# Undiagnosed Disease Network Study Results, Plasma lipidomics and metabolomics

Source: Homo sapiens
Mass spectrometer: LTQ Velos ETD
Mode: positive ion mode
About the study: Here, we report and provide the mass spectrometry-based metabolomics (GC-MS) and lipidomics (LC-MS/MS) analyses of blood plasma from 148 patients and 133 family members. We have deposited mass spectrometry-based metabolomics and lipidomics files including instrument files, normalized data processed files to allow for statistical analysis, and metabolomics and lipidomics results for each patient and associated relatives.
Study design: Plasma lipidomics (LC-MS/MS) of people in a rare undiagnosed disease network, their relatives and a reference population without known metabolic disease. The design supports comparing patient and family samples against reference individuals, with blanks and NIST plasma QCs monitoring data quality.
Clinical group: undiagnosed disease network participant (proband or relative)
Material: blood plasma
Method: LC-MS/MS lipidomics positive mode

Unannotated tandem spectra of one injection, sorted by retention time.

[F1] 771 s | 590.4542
mass/charge  Relative intensity
278.984  4
447.180  4
505.067  6
511.066  4
531.100  3
555.231  2
571.514  3
572.506  21
573.321  100
575.887  3

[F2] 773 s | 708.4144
mass/charge  Relative intensity
526.468  27
621.366  38
622.641  33
623.528  100
645.757  21
648.418  43
650.431  44
689.926  29
690.671  72
691.515  92

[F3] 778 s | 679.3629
mass/charge  Relative intensity
581.378  7
594.192  13
595.070  7
619.221  32
620.279  8
621.452  34
623.507  8
660.573  16
661.474  45
662.371  100

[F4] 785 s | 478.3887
mass/charge  Relative intensity
347.216  15
349.329  23
391.343  27
392.835  27
418.210  24
419.223  16
436.891  14
442.256  17
460.266  100
461.233  55

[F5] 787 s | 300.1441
mass/charge  Relative intensity
106.046  8
169.094  14
212.189  11
241.064  10
243.268  15
258.728  21
260.177  7
272.173  9
282.299  100
283.294  96

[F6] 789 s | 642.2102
mass/charge  Relative intensity
104.036  15
223.067  16
237.079  62
281.050  28
285.012  28
299.063  22
328.833  21
341.016  17
343.222  18
355.070  100

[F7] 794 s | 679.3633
mass/charge  Relative intensity
549.327  7
581.255  8
594.122  15
618.873  15
619.497  27
621.423  24
623.256  15
637.851  7
661.331  83
662.467  100

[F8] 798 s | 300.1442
mass/charge  Relative intensity
140.923  15
167.951  12
199.244  21
200.159  12
220.179  33
254.187  31
255.307  26
258.259  21
282.284  29
283.175  100

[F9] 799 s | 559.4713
mass/charge  Relative intensity
279.251  10
403.347  13
417.313  16
447.274  10
475.271  9
489.332  14
523.418  29
541.407  100
542.466  19
550.486  10

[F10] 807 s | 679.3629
mass/charge  Relative intensity
594.058  15
594.884  7
618.627  8
619.351  38
620.470  8
621.354  33
623.447  7
660.615  12
661.425  74
662.387  100

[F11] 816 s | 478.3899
mass/charge  Relative intensity
279.046  13
349.031  11
356.936  9
391.207  40
392.844  12
418.059  24
419.232  24
420.325  15
460.273  100
461.214  63

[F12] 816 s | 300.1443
mass/charge  Relative intensity
114.110  16
158.892  12
225.245  13
229.164  14
243.290  24
246.106  17
250.183  12
258.055  41
282.288  100
283.155  97

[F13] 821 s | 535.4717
mass/charge  Relative intensity
121.081  17
122.998  9
135.056  17
191.102  24
209.140  100
253.184  63
265.147  16
461.426  19
517.329  9
535.476  62

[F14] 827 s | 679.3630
mass/charge  Relative intensity
581.378  10
593.941  12
619.165  50
620.525  12
621.485  23
643.452  10
657.241  9
661.406  86
662.387  100
670.469  8

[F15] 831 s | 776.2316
mass/charge  Relative intensity
149.045  12
184.073  55
223.064  22
225.043  12
281.051  36
285.010  28
299.062  26
341.018  39
355.070  100
359.028  28

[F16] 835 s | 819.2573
mass/charge  Relative intensity
283.101  18
380.266  100
381.312  25
481.223  36
482.121  18
734.217  41
759.379  27
760.755  18
800.420  26
801.506  62

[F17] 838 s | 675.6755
mass/charge  Relative intensity
125.000  3
184.073  100
185.077  29
186.078  13

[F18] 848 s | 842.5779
mass/charge  Relative intensity
410.708  25
504.506  26
658.683  32
689.192  27
721.489  30
729.520  25
739.598  32
757.413  100
796.306  52
824.720  35

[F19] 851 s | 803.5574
mass/charge  Relative intensity
184.074  8
219.174  100
220.178  76
221.181  18

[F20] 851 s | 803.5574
mass/charge  Relative intensity
203.092  7
204.070  6
219.131  100
220.128  76
221.101  17
729.230  3
730.341  11
784.824  4
785.837  13
786.482  28

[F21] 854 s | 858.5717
mass/charge  Relative intensity
422.052  55
604.347  23
640.354  83
772.861  32
797.961  29
798.606  26
822.450  27
840.299  100
841.405  26
849.851  26

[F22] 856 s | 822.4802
mass/charge  Relative intensity
386.130  4
548.244  9
604.291  45
737.120  8
761.689  3
763.128  22
766.384  100
803.688  3
804.467  19
805.471  3

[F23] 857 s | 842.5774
mass/charge  Relative intensity
184.068  13
307.026  10
522.259  6
572.828  11
744.332  8
757.562  100
766.787  12
783.413  18
784.282  8
807.225  6

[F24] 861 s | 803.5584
mass/charge  Relative intensity
184.073  100
185.077  13
219.174  97
220.178  83
221.181  16
255.968  4
329.071  4
369.206  3
413.268  10
419.391  3

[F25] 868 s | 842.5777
mass/charge  Relative intensity
722.441  15
757.385  100
758.227  15
782.421  13
783.514  44
796.673  11
814.204  12
823.303  14
824.466  37
825.505  15

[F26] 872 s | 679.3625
mass/charge  Relative intensity
594.050  15
594.848  16
619.425  15
620.382  12
621.311  61
623.374  27
643.155  20
660.585  21
661.471  87
662.488  100

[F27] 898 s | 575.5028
mass/charge  Relative intensity
135.054  15
163.070  21
175.199  17
239.187  63
245.246  22
263.217  97
319.268  100
501.476  28
557.560  18
575.499  61

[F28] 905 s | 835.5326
mass/charge  Relative intensity
133.086  38
184.074  100
230.122  20
377.765  22
465.538  21
559.092  21
717.993  25
779.128  23
802.291  23
817.467  21

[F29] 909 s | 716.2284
mass/charge  Relative intensity
149.045  12
223.064  14
237.080  67
281.051  22
285.010  27
299.062  19
341.018  41
355.070  100
359.029  30
429.089  16

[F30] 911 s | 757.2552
mass/charge  Relative intensity
184.095  23
503.377  25
615.536  12
671.382  17
694.175  16
697.291  55
698.418  100
700.491  21
721.479  13
739.537  67

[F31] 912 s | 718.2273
mass/charge  Relative intensity
355.114  23
373.106  19
429.087  52
430.083  34
431.096  100
447.186  24
668.574  24
669.196  58
683.113  67
700.666  24

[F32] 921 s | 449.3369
mass/charge  Relative intensity
142.142  10
233.090  9
389.138  19
391.254  14
403.401  7
408.124  9
411.328  10
413.341  15
431.287  100
432.294  18

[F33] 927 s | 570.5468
mass/charge  Relative intensity
134.994  9
137.037  5
207.214  6
225.165  43
254.283  21
271.267  7
272.276  100
328.295  12
496.550  14
553.395  10

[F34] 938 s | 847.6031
mass/charge  Relative intensity
283.123  45
610.414  41
762.210  33
773.861  25
785.677  25
788.320  100
789.504  60
805.410  30
818.591  30
829.489  53

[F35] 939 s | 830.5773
mass/charge  Relative intensity
184.078  17
645.379  100
673.488  6
674.450  16
684.539  19
685.560  54
686.583  7
730.510  9
784.582  17
812.561  6

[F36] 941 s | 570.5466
mass/charge  Relative intensity
135.005  9
225.138  47
254.306  21
271.285  9
272.259  100
328.296  16
371.190  8
496.484  17
552.463  11
553.462  21

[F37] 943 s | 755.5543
mass/charge  Relative intensity
125.000  3
184.073  100
185.077  12
225.221  2
272.297  3
359.329  2
570.548  34

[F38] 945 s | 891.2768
mass/charge  Relative intensity
303.062  15
570.539  25
649.148  24
793.411  73
804.438  24
805.482  21
816.253  16
831.469  100
832.556  23
873.523  30

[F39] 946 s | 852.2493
mass/charge  Relative intensity
280.997  16
282.962  25
355.006  48
356.027  53
357.102  50
430.065  18
505.123  23
792.512  28
816.401  51
817.180  100

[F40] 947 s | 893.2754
mass/charge  Relative intensity
286.997  82
601.549  60
607.520  65
647.342  66
655.218  80
745.998  62
829.478  61
833.506  100
835.741  62
875.680  51

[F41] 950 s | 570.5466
mass/charge  Relative intensity
123.029  5
135.016  10
148.988  7
225.150  46
254.244  21
271.297  8
272.261  100
328.299  16
496.485  12
514.406  8

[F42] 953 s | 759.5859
mass/charge  Relative intensity
184.018  61
505.112  64
570.621  55
572.551  100
573.502  44
574.585  77
700.474  72
701.463  65
741.639  72
742.693  77

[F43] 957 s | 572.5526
mass/charge  Relative intensity
134.975  13
225.186  50
226.184  43
254.273  23
255.273  21
272.264  97
273.294  100
328.314  12
329.336  17
497.518  23

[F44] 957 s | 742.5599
mass/charge  Relative intensity
184.056  23
346.404  19
570.487  100
682.547  16
683.524  24
684.559  17
697.636  35
698.584  26
707.571  17
724.670  58

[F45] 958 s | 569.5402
mass/charge  Relative intensity
121.108  8
135.108  8
137.072  7
149.091  5
163.133  6
225.053  39
254.292  21
272.314  100
328.353  15
496.668  15

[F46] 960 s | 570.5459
mass/charge  Relative intensity
123.000  5
135.015  9
149.095  6
225.128  43
226.147  9
254.232  18
272.231  100
273.232  19
328.265  15
496.475  11

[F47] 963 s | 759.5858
mass/charge  Relative intensity
184.072  49
524.409  35
618.686  30
619.440  35
699.575  60
700.545  97
701.457  100
729.585  39
741.789  40
742.430  44

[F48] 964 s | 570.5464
mass/charge  Relative intensity
123.047  6
134.990  11
149.130  8
158.180  6
225.131  55
254.239  27
271.340  8
272.253  100
328.310  14
496.574  12

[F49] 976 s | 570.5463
mass/charge  Relative intensity
134.979  13
225.075  60
254.175  23
272.196  100
328.315  16
371.163  14
478.266  12
496.483  13
552.599  12
553.377  34

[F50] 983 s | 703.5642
mass/charge  Relative intensity
184.028  100
185.039  30
186.039  11
684.663  5
685.608  13

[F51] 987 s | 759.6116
mass/charge  Relative intensity
184.052  62
502.475  34
503.303  64
576.507  100
618.513  25
700.607  87
701.677  22
723.611  24
729.718  22
741.720  49

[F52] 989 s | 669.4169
mass/charge  Relative intensity
347.159  4
535.704  3
542.557  5
544.427  17
594.628  3
611.399  100
633.605  3
639.280  4
650.479  4
669.419  20

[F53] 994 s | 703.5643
mass/charge  Relative intensity
184.019  100
185.018  33
186.027  13
684.595  4
685.558  13

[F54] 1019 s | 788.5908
mass/charge  Relative intensity
183.995  10
603.562  19
647.529  3
730.420  100
771.515  3

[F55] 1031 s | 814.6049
mass/charge  Relative intensity
627.484  9
628.548  16
629.500  71
755.596  11
756.496  100

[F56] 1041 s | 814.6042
mass/charge  Relative intensity
627.553  11
628.587  17
629.569  100
631.512  4
754.639  3
755.511  20
756.571  67
814.613  3

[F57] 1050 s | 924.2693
mass/charge  Relative intensity
149.045  15
184.074  19
225.044  15
281.051  40
285.009  42
299.062  22
341.019  46
355.070  100
359.029  41
620.469  16

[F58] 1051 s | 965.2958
mass/charge  Relative intensity
781.621  12
802.486  85
803.526  39
828.451  100
829.466  57
879.630  47
880.513  30
882.955  11
946.600  19
947.662  17

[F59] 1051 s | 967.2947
mass/charge  Relative intensity
625.358  11
710.945  8
802.534  11
803.542  9
830.563  12
880.892  12
881.506  100
882.607  40
948.974  9
949.795  9

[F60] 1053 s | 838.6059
mass/charge  Relative intensity
502.286  4
524.321  2
527.227  2
552.303  3
653.464  100
674.827  5
775.421  4
778.591  20
779.533  10
780.534  63

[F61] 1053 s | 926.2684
mass/charge  Relative intensity
341.039  19
355.163  28
356.144  20
357.131  13
372.183  13
429.093  49
430.126  38
431.193  54
445.240  13
891.160  100

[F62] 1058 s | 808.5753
mass/charge  Relative intensity
184.014  100
184.991  18
186.015  3
624.483  2
747.496  3
748.480  15
749.466  4

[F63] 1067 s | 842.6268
mass/charge  Relative intensity
464.263  7
502.437  6
629.650  17
756.516  21
757.485  13
783.659  23
784.546  100
802.534  7
804.491  93
805.592  31

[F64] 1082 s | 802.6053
mass/charge  Relative intensity
146.982  19
184.073  100
185.077  8
444.218  20
445.222  11
502.330  9
619.464  34
619.519  20
683.447  10
743.456  7

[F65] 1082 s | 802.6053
mass/charge  Relative intensity
184.040  5
444.220  3
503.262  7
619.499  6
682.453  4
683.555  4
742.558  16
743.513  49
744.565  100
784.649  3

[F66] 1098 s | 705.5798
mass/charge  Relative intensity
183.982  100
184.970  27
186.034  8
686.464  7
687.481  12

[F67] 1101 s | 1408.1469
mass/charge  Relative intensity
686.518  4
703.004  7
703.693  100
704.530  96
705.458  22
717.539  3
718.536  4
886.595  55
887.545  71
888.514  20

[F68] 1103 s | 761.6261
mass/charge  Relative intensity
184.054  49
462.889  30
478.369  36
526.326  39
621.764  40
634.015  100
703.403  73
719.595  29
732.790  69
743.648  77

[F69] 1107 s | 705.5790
mass/charge  Relative intensity
125.000  4
184.073  100
185.077  26
186.078  10

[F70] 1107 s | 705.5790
mass/charge  Relative intensity
184.024  100
185.012  28
186.021  9
686.485  7
687.512  11

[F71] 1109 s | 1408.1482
mass/charge  Relative intensity
685.538  2
686.521  3
703.520  94
704.499  100
705.488  21
717.556  4
718.589  3
886.546  49
887.542  72
888.546  15

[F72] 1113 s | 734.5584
mass/charge  Relative intensity
183.988  100
185.018  26
185.995  11

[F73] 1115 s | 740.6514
mass/charge  Relative intensity
183.982  100
184.991  26
185.980  8
520.471  3
555.612  3
599.464  3
710.722  43
722.014  3
722.628  14

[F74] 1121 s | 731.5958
mass/charge  Relative intensity
125.000  2
184.073  100
185.077  25
186.078  11

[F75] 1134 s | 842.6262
mass/charge  Relative intensity
184.066  4
657.583  4
659.624  6
782.497  3
783.480  67
784.498  100
785.160  3
804.519  11
805.545  5
824.486  6

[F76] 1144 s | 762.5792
mass/charge  Relative intensity
125.000  4
184.073  100
185.077  45
186.078  46
187.082  9

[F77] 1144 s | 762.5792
mass/charge  Relative intensity
183.990  100
185.003  53
185.990  53
187.069  14

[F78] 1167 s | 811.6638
mass/charge  Relative intensity
183.943  100
184.966  20
185.962  17
526.386  2
753.541  4

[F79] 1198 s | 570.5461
mass/charge  Relative intensity
135.082  10
149.114  5
151.105  4
163.129  4
225.118  44
254.216  20
272.239  100
328.341  15
496.503  9
553.364  10

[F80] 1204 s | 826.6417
mass/charge  Relative intensity
184.102  28
464.442  20
528.536  15
603.443  29
607.605  12
767.497  65
768.612  100
795.954  17
808.620  12
809.584  13

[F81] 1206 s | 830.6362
mass/charge  Relative intensity
125.000  6
146.982  11
184.073  100
185.077  11
314.841  2
528.348  3
625.512  4
646.549  5
647.567  35
771.559  10

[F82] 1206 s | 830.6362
mass/charge  Relative intensity
184.023  10
504.319  6
647.454  19
688.880  3
770.576  6
771.440  100
772.479  37
790.534  5
794.569  3
812.569  4

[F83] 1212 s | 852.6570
mass/charge  Relative intensity
490.312  8
491.014  7
582.180  7
711.562  7
762.651  10
792.913  12
793.597  39
794.688  100
831.138  6
834.737  13

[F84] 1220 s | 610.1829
mass/charge  Relative intensity
149.045  18
221.085  34
239.095  11
266.999  13
281.051  23
285.010  29
299.062  16
355.070  100
400.985  18
415.037  11

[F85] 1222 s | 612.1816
mass/charge  Relative intensity
221.175  3
223.143  4
281.124  3
283.050  3
355.038  54
356.067  36
357.044  100
373.068  6
579.063  7
595.122  3

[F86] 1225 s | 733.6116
mass/charge  Relative intensity
125.000  2
184.073  100
185.077  26
186.078  12

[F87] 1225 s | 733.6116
mass/charge  Relative intensity
184.038  100
185.015  28
186.024  8
715.636  20

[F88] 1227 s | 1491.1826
mass/charge  Relative intensity
713.669  3
731.571  53
745.724  3
760.563  80
774.649  8
943.598  100

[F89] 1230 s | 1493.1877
mass/charge  Relative intensity
731.552  45
732.545  59
733.515  32
760.485  50
761.514  97
762.536  45
775.585  12
943.567  49
944.567  100
945.569  69

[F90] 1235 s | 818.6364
mass/charge  Relative intensity
184.103  12
633.557  41
677.197  3
758.776  3
759.679  6
760.581  100

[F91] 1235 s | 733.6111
mass/charge  Relative intensity
125.000  2
184.073  100
185.077  26
186.078  10

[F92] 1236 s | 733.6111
mass/charge  Relative intensity
183.986  100
184.987  28
186.007  12
715.543  19

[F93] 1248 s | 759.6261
mass/charge  Relative intensity
184.000  100
185.024  27
186.004  12
741.726  17

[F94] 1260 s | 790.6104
mass/charge  Relative intensity
125.000  4
184.074  100
185.077  40
186.078  43
187.081  9

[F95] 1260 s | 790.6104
mass/charge  Relative intensity
183.977  100
184.983  45
185.980  40
186.978  6
527.286  3

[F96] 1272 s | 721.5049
mass/charge  Relative intensity
184.034  100
184.983  20
280.327  8
479.320  5
580.657  5
596.628  8
597.625  15
661.532  5
663.510  6
703.655  5

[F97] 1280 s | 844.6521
mass/charge  Relative intensity
94.075  5
146.982  23
184.074  100
506.363  9
639.560  9
661.548  23
694.182  5
725.501  6
785.535  23
794.967  5

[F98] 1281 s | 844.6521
mass/charge  Relative intensity
184.021  4
506.282  4
507.192  4
659.575  8
661.502  3
702.104  14
725.625  3
784.553  4
785.503  100
786.542  69

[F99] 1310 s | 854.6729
mass/charge  Relative intensity
490.319  35
492.329  31
769.534  44
791.540  45
794.569  41
795.557  86
796.430  100
824.667  45
836.750  45
837.504  53

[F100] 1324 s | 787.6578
mass/charge  Relative intensity
184.026  100
185.076  19
186.047  4
769.010  5
769.792  19

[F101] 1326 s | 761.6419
mass/charge  Relative intensity
184.007  100
185.007  28
186.052  9
742.482  2
743.561  17

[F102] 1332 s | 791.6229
mass/charge  Relative intensity
125.000  5
184.074  100
185.077  28
186.078  19

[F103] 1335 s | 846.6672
mass/charge  Relative intensity
661.603  12
787.482  19
788.634  100
816.455  5
836.981  2

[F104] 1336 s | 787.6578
mass/charge  Relative intensity
184.008  100
184.951  26
186.157  7
768.698  3
769.723  21

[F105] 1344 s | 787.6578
mass/charge  Relative intensity
184.044  100
185.024  26
185.981  9
768.734  7
769.645  20

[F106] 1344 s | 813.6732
mass/charge  Relative intensity
184.015  100
185.096  22
185.986  7
794.570  5
795.639  21

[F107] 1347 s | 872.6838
mass/charge  Relative intensity
183.978  27
309.259  3
550.336  8
689.595  6
812.607  6
813.530  100
814.535  27
833.578  7
842.839  6
854.747  3

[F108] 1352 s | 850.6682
mass/charge  Relative intensity
184.037  100
562.414  3
667.585  3
790.622  7
791.642  18
820.449  3

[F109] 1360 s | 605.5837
mass/charge  Relative intensity
299.218  81
300.218  3
345.405  6
346.274  74
569.631  6
570.508  93
588.457  100

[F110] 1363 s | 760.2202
mass/charge  Relative intensity
149.045  16
184.073  100
221.085  11
281.051  19
283.049  10
299.062  15
341.018  11
355.070  10
415.037  9
417.035  13

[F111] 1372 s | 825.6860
mass/charge  Relative intensity
184.007  100
184.923  4
642.591  2
765.561  7
766.574  12
795.675  7
796.643  2
807.635  19

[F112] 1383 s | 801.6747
mass/charge  Relative intensity
183.989  100
185.057  17
185.982  4
782.593  12
783.608  10

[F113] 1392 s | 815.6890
mass/charge  Relative intensity
183.979  100
184.987  27
186.012  7
797.007  3
797.659  24

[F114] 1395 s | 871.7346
mass/charge  Relative intensity
268.204  11
632.369  11
688.633  100
689.636  10
811.882  13
812.589  42
813.602  79
841.774  13
852.716  22
853.715  15

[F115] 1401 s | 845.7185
mass/charge  Relative intensity
183.996  74
268.059  75
630.422  36
662.540  33
676.102  46
761.563  94
816.036  100
816.699  88
827.724  70
836.636  71

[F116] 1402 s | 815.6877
mass/charge  Relative intensity
184.069  100
185.031  29
186.071  11
797.653  32

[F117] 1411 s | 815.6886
mass/charge  Relative intensity
183.998  100
185.022  28
186.012  8
797.637  30

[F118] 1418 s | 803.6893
mass/charge  Relative intensity
184.039  100
184.999  20
185.998  5
679.646  2
784.657  18
785.712  15
